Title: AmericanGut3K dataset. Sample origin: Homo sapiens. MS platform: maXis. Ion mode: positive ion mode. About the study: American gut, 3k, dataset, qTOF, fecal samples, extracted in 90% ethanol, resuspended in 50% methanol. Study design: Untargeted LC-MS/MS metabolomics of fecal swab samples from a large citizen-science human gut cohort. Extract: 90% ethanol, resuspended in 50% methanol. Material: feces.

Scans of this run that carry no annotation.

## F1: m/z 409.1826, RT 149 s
strong (>30%): 407.188
medium (5-30%): 409.188 349.183

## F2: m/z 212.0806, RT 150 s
strong (>30%): 212.080
medium (5-30%): 189.046 183.077 177.063 162.009 161.062 155.112 155.048 153.059 147.117 138.968 126.045
weak (<5%): 205.083 204.073 184.080 174.068 93.071 84.956

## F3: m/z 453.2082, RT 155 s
strong (>30%): 453.210 451.213
medium (5-30%): 393.211

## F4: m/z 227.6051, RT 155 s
strong (>30%): 207.053 205.090 189.043 183.076 163.027 161.061 145.016
medium (5-30%): 196.087 190.045 186.957 185.082 182.967 181.043 174.073 147.122 139.053 107.087 97.023

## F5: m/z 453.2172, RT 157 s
strong (>30%): 451.214
medium (5-30%): 453.215 393.209

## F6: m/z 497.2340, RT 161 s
strong (>30%): 497.237 495.240
medium (5-30%): 437.237

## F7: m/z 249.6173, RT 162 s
strong (>30%): 233.071 227.103 207.052 189.042 163.027 161.064
medium (5-30%): 225.065 205.089 196.085 184.221 183.076 181.039 174.073 174.051 157.049 145.020 139.001 89.058

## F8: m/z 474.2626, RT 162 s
strong (>30%): 459.280 133.085 89.059
medium (5-30%): 460.284 221.137 177.111
weak (<5%): 265.163

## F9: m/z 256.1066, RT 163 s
strong (>30%): 256.107
medium (5-30%): 240.198 233.075 227.106 209.189 207.054 205.090 205.019 183.086 174.070 163.025 161.060 160.046 159.082 159.048 147.041 138.032 89.055

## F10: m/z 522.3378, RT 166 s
strong (>30%): 520.333 503.307 133.085 89.059
medium (5-30%): 504.309 221.137 177.111
weak (<5%): 522.337 505.311 265.164

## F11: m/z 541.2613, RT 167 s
strong (>30%): 541.261 539.265
medium (5-30%): 481.266
weak (<5%): 539.201 482.261 461.132 257.091

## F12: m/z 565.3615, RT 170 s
strong (>30%): 565.361 547.332 133.085 89.059
medium (5-30%): 549.341 548.335 221.138 177.111
weak (<5%): 265.164 87.042

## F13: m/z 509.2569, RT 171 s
strong (>30%): 509.253
medium (5-30%): 491.228 488.226 484.103 448.124 424.243 360.182 357.146 337.110 207.110 200.118 187.975 187.107 146.060 119.089 116.070 101.042 81.074

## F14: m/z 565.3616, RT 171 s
strong (>30%): 565.361 547.332 133.085 89.059
medium (5-30%): 549.337 548.335 221.137 177.111

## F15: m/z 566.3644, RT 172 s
strong (>30%): 564.359 547.333
medium (5-30%): 566.365 548.336 177.111 133.085 89.059

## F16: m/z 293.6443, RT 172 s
strong (>30%): 277.095 271.131 251.082 249.116 233.071 207.053 196.085 189.042 183.079 89.060
medium (5-30%): 240.111 233.038 231.052 181.036 174.071 163.027 161.065 145.020

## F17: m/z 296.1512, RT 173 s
strong (>30%): 296.148
medium (5-30%): 294.145 273.015 267.062 263.088 240.210 237.058 234.072 221.109 201.022 197.085 177.085 167.021 154.085 142.064 136.069 131.088 130.070

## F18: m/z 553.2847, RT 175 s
strong (>30%): 553.282
medium (5-30%): 551.303 550.332 550.179 536.203 471.674 464.951 455.138 401.131 398.785 391.179 369.251 358.173 341.264 300.995 221.157 217.159 146.103

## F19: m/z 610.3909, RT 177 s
strong (>30%): 608.385 591.359
medium (5-30%): 610.391 592.363 177.111 133.085 89.059

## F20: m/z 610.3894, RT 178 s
strong (>30%): 608.385 591.358
medium (5-30%): 610.391 592.363 177.112 133.085 89.059

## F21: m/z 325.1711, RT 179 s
strong (>30%): 182.080 164.070
medium (5-30%): 183.085 165.076 136.075 126.090
weak (<5%): 323.098

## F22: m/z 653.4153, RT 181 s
strong (>30%): 653.416 635.385 133.085 89.059
medium (5-30%): 637.394 636.388 221.137 177.111
weak (<5%): 175.097 131.069 87.043

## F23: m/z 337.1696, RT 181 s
strong (>30%): 337.168
medium (5-30%): 329.191 318.200 315.154 251.078 233.067 221.137 210.115 207.052 177.107 166.090 161.061 144.076 133.082 89.058
weak (<5%): 277.096 188.100 145.018

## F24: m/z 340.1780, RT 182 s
strong (>30%): 340.179
medium (5-30%): 338.176 177.108
weak (<5%): 333.742 330.143 326.142 281.216 229.100 192.107 182.080 165.067 156.079 153.082 133.088 126.092 103.035 95.084 86.097

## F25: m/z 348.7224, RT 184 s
strong (>30%): 177.109 133.085 89.059
medium (5-30%): 347.184 340.712 340.205 265.165 243.150 221.138 199.121 166.088 155.096 147.042 144.077 102.067 80.054
weak (<5%): 168.107 146.096

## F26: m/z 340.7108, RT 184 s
strong (>30%): 177.111 155.099 133.085 89.059
medium (5-30%): 146.091 124.081 102.067 87.042 80.054
weak (<5%): 221.137 134.089 90.062

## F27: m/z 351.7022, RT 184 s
strong (>30%): 188.102 177.110 166.089 144.076 133.085 89.058
medium (5-30%): 349.182 283.178 254.141 232.127 221.135 210.117 178.115 145.081 134.088 132.070 131.070 107.071

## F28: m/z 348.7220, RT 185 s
strong (>30%): 177.111 133.085 89.059
medium (5-30%): 347.181 340.708 340.207 265.166 221.137 199.122 168.106 166.090 155.099 144.076 134.090 124.082 102.067 90.062 87.042

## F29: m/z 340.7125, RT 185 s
strong (>30%): 177.111 155.097 133.085 89.059
medium (5-30%): 339.123 221.137 199.124 168.109 146.093 131.068 124.081 111.072 102.067 90.062 80.053
weak (<5%): 265.166 107.070 87.043

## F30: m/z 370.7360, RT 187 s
strong (>30%): 177.112 155.099 133.085 89.059
medium (5-30%): 369.183 362.222 265.168 243.149 221.141 199.127 188.099 166.090 146.092 144.075 134.087 124.078 102.065 80.054
